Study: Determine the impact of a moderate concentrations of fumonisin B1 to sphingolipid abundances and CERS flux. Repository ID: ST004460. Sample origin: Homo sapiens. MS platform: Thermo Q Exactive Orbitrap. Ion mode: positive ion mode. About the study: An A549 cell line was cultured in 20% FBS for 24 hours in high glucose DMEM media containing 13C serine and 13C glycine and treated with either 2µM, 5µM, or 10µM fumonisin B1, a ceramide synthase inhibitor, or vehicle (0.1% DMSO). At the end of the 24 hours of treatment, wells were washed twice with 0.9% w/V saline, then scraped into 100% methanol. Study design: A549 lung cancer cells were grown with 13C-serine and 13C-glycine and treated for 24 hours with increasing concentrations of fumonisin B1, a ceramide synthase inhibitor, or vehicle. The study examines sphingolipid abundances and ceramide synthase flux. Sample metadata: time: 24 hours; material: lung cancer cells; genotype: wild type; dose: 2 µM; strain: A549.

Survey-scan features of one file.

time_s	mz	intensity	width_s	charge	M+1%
444	242.284	1.5e5	7	1	17
445	454.293	5.3e5	5	1	24
445	321.206	2.0e5	5	1	22
447	350.327	9.3e5	8	1	20
447	480.309	9.0e5	5	1	26
447	333.300	4.1e5	10	1	18
447	504.309	3.3e5	5	1	27
447	355.282	1.8e5	7	1	15
448	292.285	1.4e6	5	1	17
448	297.240	6.7e5	5	1	14
449	497.280	2.0e5	5	1	28
450	492.324	1.7e6	5	1	29
450	475.298	7.9e5	5	1	31
450	283.263	3.2e5	17	1	19
451	329.190	3.0e5	4	1	24
452	550.351	1.6e5	5	1	36
452	544.338	5.3e5	5	1	26
452	253.214	3.5e5	4	1	14
452	306.300	3.2e5	8	1	16
452	299.258	2.9e5	20	1	17
453	515.388	6.1e5	5	-	-
453	289.274	3.5e5	8	1	17
454	379.238	1.2e6	5	1	24
454	250.086	3.2e5	5	1	17
454	346.332	2.4e5	5	1	20
454	303.232	1.8e5	6	1	21
454	362.212	1.5e5	5	1	26
455	255.232	5.1e5	5	1	18
455	237.221	1.4e5	6	-	-
455	453.394	2.0e5	9	1	32
457	269.190	1.8e5	8	1	19
457	480.309	1.4e6	5	1	27
457	504.309	2.4e5	5	1	25
457	502.291	2.1e5	6	1	30
458	650.440	1.7e5	12	1	38
458	420.332	1.1e6	5	1	21
458	473.340	4.2e5	5	1	24
458	425.288	1.5e5	5	1	24
459	672.526	1.6e5	5	1	40
460	313.159	1.4e5	4	1	17
461	269.248	6.6e5	5	1	18
461	456.405	4.0e5	7	1	25
461	502.317	6.8e5	5	1	34
461	325.159	2.4e5	4	1	26
461	485.290	2.3e5	4	1	29
462	602.372	2.5e5	4	1	28
462	620.383	5.1e5	5	1	26
462	637.409	1.4e5	5	1	31
463	642.364	2.6e5	5	1	30
463	628.500	2.2e5	5	1	30
463	347.220	1.4e5	5	-	-
463	545.362	1.2e6	5	1	25
463	378.207	6.2e5	5	1	25
463	480.345	2.1e5	7	1	33
463	507.273	1.9e5	4	1	38
464	567.344	3.2e5	5	1	25
464	351.172	1.5e5	4	1	23
464	502.327	1.4e5	4	1	19
465	301.212	1.2e6	6	1	17
465	510.356	4.3e5	5	1	26
465	514.382	3.2e5	5	-	-
465	557.452	2.8e5	5	1	34
465	532.338	2.7e5	4	1	28
465	504.343	2.5e5	4	1	27
465	553.343	2.4e5	4	-	-
465	536.363	2.1e5	4	-	-
465	279.229	1.4e5	4	-	-
466	482.361	3.2e5	5	1	31
466	530.325	1.7e5	5	1	33
467	330.337	1.6e6	6	1	22
467	477.392	3.2e5	5	1	28
467	584.474	3.0e5	5	1	30
469	495.322	7.8e5	5	1	22
469	517.304	2.2e5	5	1	19
469	472.334	1.5e5	5	-	-
470	438.298	6.0e5	5	1	21
470	554.348	3.4e5	5	1	26
470	532.367	1.2e6	5	1	27
470	514.356	2.8e5	5	1	28
470	549.393	1.7e5	5	1	28
471	346.217	6.2e5	5	1	25
472	271.206	9.4e5	9	-	-
472	540.448	3.5e5	5	1	26
472	351.326	2.3e5	6	1	28
473	272.259	3.7e5	5	1	16
473	255.232	3.7e5	6	1	17
474	272.209	1.9e5	9	-	-
475	554.177	4.6e5	4	1	37
476	335.222	2.6e5	6	1	23
476	305.248	1.7e5	7	1	22
476	300.290	1.5e5	6	1	18
477	358.278	3.4e5	5	1	20
477	285.243	2.0e5	5	1	19
478	496.422	4.0e5	6	1	27
478	428.374	1.6e5	9	1	25
478	353.342	1.3e6	5	1	24
478	370.368	6.6e5	5	1	25
480	330.301	1.6e5	5	-	-
481	535.402	2.1e5	5	2	46
481	637.308	9.5e5	4	-	-
481	654.335	4.0e5	4	1	29
481	730.571	2.4e5	4	1	30
483	430.390	3.0e5	13	1	25
483	464.315	2.5e5	5	1	27
483	425.289	2.1e5	8	1	23
483	513.389	2.0e5	5	2	59
483	400.380	1.6e5	7	1	23
483	312.363	1.4e5	6	-	-
483	452.396	5.8e5	5	1	23
483	1008.744	2.8e5	4	1	61
484	435.369	1.9e5	5	1	26
485	686.544	4.3e5	5	1	32
485	421.369	2.5e5	8	1	25
486	684.398	3.5e5	13	1	38
486	964.718	3.5e5	5	1	56
486	491.375	2.0e5	6	2	43
487	570.423	1.6e5	5	2	56
487	324.327	1.5e5	5	-	-
487	427.390	2.6e5	5	1	23
489	642.516	4.9e5	5	1	34
489	391.342	3.2e5	5	1	22
489	486.321	3.1e5	4	1	20
489	408.369	6.0e5	5	1	18
489	920.690	5.5e5	5	1	49
489	413.324	1.9e5	5	-	-
490	548.409	1.9e5	5	2	63
490	1078.784	1.7e5	5	1	48
490	606.309	1.4e5	5	1	32
490	469.362	1.4e5	6	2	66
490	562.328	6.0e5	5	1	38
490	487.280	5.8e5	5	1	27
490	506.361	3.5e5	4	1	32
491	405.373	3.8e5	8	1	28
491	631.331	1.9e5	5	1	29
491	604.312	4.2e5	5	1	33
491	445.366	2.0e5	11	1	31
492	423.384	5.4e5	8	1	27
492	440.410	3.2e5	8	1	33
492	490.460	2.3e5	5	1	32
492	1034.759	2.2e5	5	1	80
493	876.664	6.8e5	5	1	54
493	526.394	1.4e5	5	2	64
494	598.490	5.5e5	5	1	28
495	504.307	3.8e5	5	1	26
495	506.314	1.6e5	4	-	-
495	482.325	1.2e6	5	1	27
495	484.332	5.3e5	5	1	19
495	536.318	3.7e5	5	1	25
495	526.289	2.2e5	5	1	27
495	341.305	2.1e5	7	1	25
496	680.451	7.0e5	5	1	38
496	425.399	4.5e5	6	1	28
496	518.370	1.5e5	5	1	18
496	447.382	1.3e6	6	1	25
496	442.426	2.8e5	5	1	31
496	407.389	2.6e5	6	1	33
497	364.343	4.9e5	5	1	20
497	990.732	3.7e5	5	1	49
497	347.316	3.0e5	5	1	19
497	461.397	3.0e5	5	1	28
497	369.298	2.6e5	5	1	26
497	532.341	1.8e5	5	1	37
497	504.383	1.5e5	5	2	77
498	353.267	1.9e6	5	1	20
498	331.285	1.2e6	5	1	20
498	313.274	8.6e5	5	1	19
498	348.311	4.4e5	5	1	17
498	832.638	9.9e5	4	1	42
498	554.464	5.9e5	4	1	27
498	586.315	2.9e5	4	1	32
498	458.385	1.6e5	8	-	-
500	436.356	1.6e5	5	-	-
500	550.388	7.6e5	6	1	31
500	946.706	5.2e5	5	1	50
500	482.370	1.7e5	4	2	42
500	572.370	1.5e5	6	1	33
501	311.295	3.5e5	9	1	20
501	788.612	1.2e6	5	1	45
503	543.419	8.9e5	5	1	27
503	902.680	7.5e5	5	1	51
504	303.290	4.1e5	5	1	22
504	327.290	2.6e5	14	-	-
504	325.272	2.0e5	5	1	18
504	565.401	1.9e5	5	1	35
504	320.316	2.5e5	5	1	17
504	725.522	1.4e5	4	2	60
505	328.321	1.6e6	5	1	22
505	510.438	3.7e5	5	1	29
505	350.303	2.8e5	5	1	19
505	393.298	1.5e5	6	1	32
506	744.585	1.5e6	4	1	34
506	678.471	1.6e5	9	1	43
506	706.467	2.0e5	7	1	52
507	538.388	2.0e5	6	1	33
508	858.653	1.2e6	5	1	44
508	703.509	1.8e5	5	2	62
508	495.442	1.6e5	9	-	-
508	501.372	3.4e5	5	-	-
508	374.363	3.1e5	5	1	20
509	360.353	1.8e5	5	1	24
510	700.559	1.4e6	5	1	36
511	466.411	2.9e5	5	1	24
511	681.496	2.2e5	5	2	79
512	814.627	1.6e6	5	1	40
513	659.482	2.5e5	5	2	71
514	508.377	6.1e5	6	1	28
514	459.266	6.3e5	5	1	26
514	651.382	3.5e5	5	1	47
514	403.204	1.5e5	4	-	-
515	656.532	1.5e6	5	1	34
515	637.469	3.0e5	5	2	71
515	481.426	2.5e5	8	1	29
515	435.420	1.4e5	9	-	-
516	542.413	5.4e5	6	-	-
516	623.359	3.7e5	4	1	31
516	498.452	3.5e5	7	1	26
517	538.388	5.9e5	5	1	35
517	503.408	4.5e5	7	1	35
517	506.327	7.0e5	4	1	29
517	560.369	4.9e5	4	1	25
517	581.375	4.8e5	5	1	30
517	510.393	4.5e5	5	1	35
517	613.512	3.7e5	7	1	42
517	530.359	3.3e5	4	1	28
517	439.319	2.7e5	4	-	-
517	636.501	2.2e5	5	-	-
517	505.424	2.2e5	6	1	30
517	673.364	2.0e5	4	-	-
517	383.284	1.6e5	7	-	-
517	675.555	1.4e5	7	1	43
517	693.455	1.4e5	5	1	41
517	616.428	1.4e5	20	-	-
518	564.395	4.4e5	4	-	-
518	371.163	2.2e5	33	-	-
518	591.533	1.7e5	4	1	40
518	532.375	4.4e5	4	1	34
518	517.423	4.1e5	5	1	37
518	422.384	1.8e5	6	-	-
518	421.329	1.7e5	5	-	-
518	1212.878	1.6e5	4	-	-
518	365.278	1.6e5	5	-	-
518	617.512	1.6e5	6	1	36
518	667.555	1.5e5	5	-	-
518	353.266	1.4e5	4	-	-
518	546.353	1.4e5	6	-	-
518	629.479	1.4e5	5	1	51
519	533.455	7.1e5	4	1	29
519	575.465	6.2e5	6	1	42
519	635.497	4.9e5	6	-	-
519	615.456	4.4e5	4	2	57
519	407.277	3.8e5	8	1	25
519	307.261	3.5e5	4	-	-
519	497.382	2.3e5	5	-	-
519	463.414	2.2e5	6	-	-
519	561.450	2.2e5	6	1	31
519	589.481	2.0e5	6	1	38
519	778.554	1.6e5	48	-	-
519	628.195	7.5e5	5	1	50
519	511.283	3.1e5	5	1	35
519	355.070	2.8e5	5	-	-
519	308.144	2.1e5	4	-	-
519	393.298	1.9e5	6	-	-
519	463.376	1.8e5	10	-	-
520	545.336	1.2e6	5	1	23
520	369.352	1.1e6	5	1	31
520	407.314	3.2e5	6	1	28
520	488.312	2.6e5	6	1	32
520	457.193	2.4e5	4	1	40
520	539.328	1.6e5	4	-	-
520	551.393	1.4e5	6	-	-
520	612.505	1.4e6	4	-	-
520	360.352	4.7e5	5	1	22
520	480.311	3.0e5	5	1	35
520	510.294	1.8e5	7	-	-
520	500.366	1.7e5	5	-	-
520	483.361	1.6e5	5	-	-
521	466.330	8.1e5	5	1	29
521	436.264	2.4e5	5	1	30
521	603.294	1.5e5	5	-	-
522	593.443	3.5e5	5	2	82
522	1168.853	2.3e5	5	1	49
523	385.295	1.6e5	6	1	20
523	402.322	1.7e5	8	1	27
525	571.430	4.4e5	5	2	57
525	408.309	4.0e5	4	1	24
525	439.358	2.5e5	5	1	37
525	568.479	9.3e5	4	1	29
525	1124.827	2.4e5	5	1	71
527	363.253	3.6e5	15	1	24
529	549.417	5.3e5	5	2	55
529	1080.800	4.2e5	5	1	61
531	340.394	1.9e5	16	1	26
531	524.453	6.7e5	5	1	28
532	1036.774	6.8e5	4	1	53
532	527.404	4.5e5	5	2	61
532	453.319	2.3e5	7	1	23
532	561.277	1.8e5	11	1	42
533	473.282	1.8e6	4	1	27
533	417.219	2.6e5	4	1	24
533	490.309	2.4e5	4	1	26
533	313.274	2.1e5	6	1	21
533	393.373	2.0e5	8	1	20
536	992.748	1.1e6	4	1	49
536	505.390	4.1e5	5	2	60
536	577.468	1.4e5	5	1	30
537	395.389	1.5e6	5	1	25
537	412.415	8.3e5	5	1	23
537	417.371	3.1e5	5	1	24
537	463.400	1.6e5	5	1	30
537	480.427	4.8e5	5	1	28
539	483.377	3.7e5	5	2	50
540	948.721	1.5e6	5	1	42
540	408.309	2.2e5	6	1	26
540	327.290	1.5e5	8	-	-
540	306.277	1.5e5	6	1	19
541	552.403	5.9e5	6	1	30
541	474.314	1.8e5	5	1	32
542	463.415	2.1e5	8	1	34
542	550.469	1.5e6	5	1	33
542	533.442	2.3e5	5	1	38
543	461.364	2.9e5	5	2	43
543	379.318	2.5e5	5	1	20
543	904.695	1.8e6	5	1	48
543	355.321	1.9e5	5	1	28
544	313.274	2.4e5	6	1	20
544	419.373	2.1e5	5	1	25
545	357.300	3.2e5	5	1	21
545	436.400	2.9e5	5	1	18
545	379.282	2.2e5	5	1	19
545	374.327	1.5e5	5	1	22
547	465.431	4.3e5	9	1	34
547	482.457	3.0e5	8	1	27
547	447.420	2.7e5	9	1	34
547	439.351	1.6e5	5	2	76
548	489.416	4.5e5	5	1	23
548	487.413	1.9e5	9	1	33
548	511.398	1.7e5	6	1	28
549	506.442	1.1e6	5	1	26
550	489.428	1.2e6	5	1	31
550	484.473	3.6e5	6	1	33
550	467.446	3.6e5	5	1	31
550	503.444	2.6e5	6	1	40
550	341.305	7.5e5	5	1	22
550	449.436	1.6e5	7	1	41
551	381.298	1.7e6	5	1	23
551	359.316	8.9e5	5	1	20
551	376.342	4.9e5	5	1	19
552	310.311	5.4e5	5	1	21
552	905.479	2.4e5	4	2	97
552	392.374	2.0e5	5	-	-
553	657.236	2.7e5	5	1	30
553	927.461	2.0e5	5	2	95
553	938.452	1.4e5	3	2	65
555	421.329	2.6e5	5	1	24
555	327.290	1.9e5	5	1	24
555	467.371	2.8e5	4	1	23
555	399.347	1.7e5	6	1	27
556	462.416	7.1e5	5	1	24
556	445.389	5.3e5	4	1	27
557	559.471	1.9e5	9	1	35
557	312.326	4.1e5	5	1	20
557	378.334	2.1e5	4	1	29
558	356.353	1.6e6	5	1	21
560	331.321	1.5e5	4	-	-
561	702.214	7.2e5	5	1	61
564	418.389	5.7e5	5	1	23
564	423.324	2.7e5	5	1	33
564	423.345	2.3e5	5	1	30
564	325.310	1.8e5	7	-	-
565	313.321	7.9e5	5	1	18
565	342.337	2.9e5	5	1	20
565	667.536	1.8e5	5	-	-
566	393.298	1.7e5	5	1	30
566	311.295	4.5e5	6	1	24
567	536.408	2.0e5	6	-	-
568	336.326	3.1e5	4	1	22
568	561.486	2.3e5	8	1	37
568	477.467	1.6e5	9	1	34
568	538.424	3.2e5	7	1	29
569	545.455	3.0e5	10	-	-
570	523.473	3.1e5	6	-	-
570	360.326	2.8e5	4	-	-
570	516.343	2.7e5	5	-	-
570	950.636	2.2e5	6	-	-
570	704.531	1.7e5	4	-	-
571	494.361	9.9e5	5	1	31
571	436.342	7.4e5	6	1	28
571	449.338	4.8e5	6	1	34
571	540.499	3.6e5	7	1	44
571	866.605	2.0e5	7	-	-
571	365.320	1.6e5	8	-	-
571	393.195	1.5e5	4	-	-
571	577.519	1.4e5	9	-	-
572	441.334	4.4e5	5	1	26
572	374.363	4.2e5	4	1	31
572	623.509	3.5e5	4	1	48
572	617.512	2.9e5	7	-	-
572	357.336	2.6e5	4	-	-
572	836.594	2.2e5	5	-	-
572	538.325	2.0e5	5	-	-
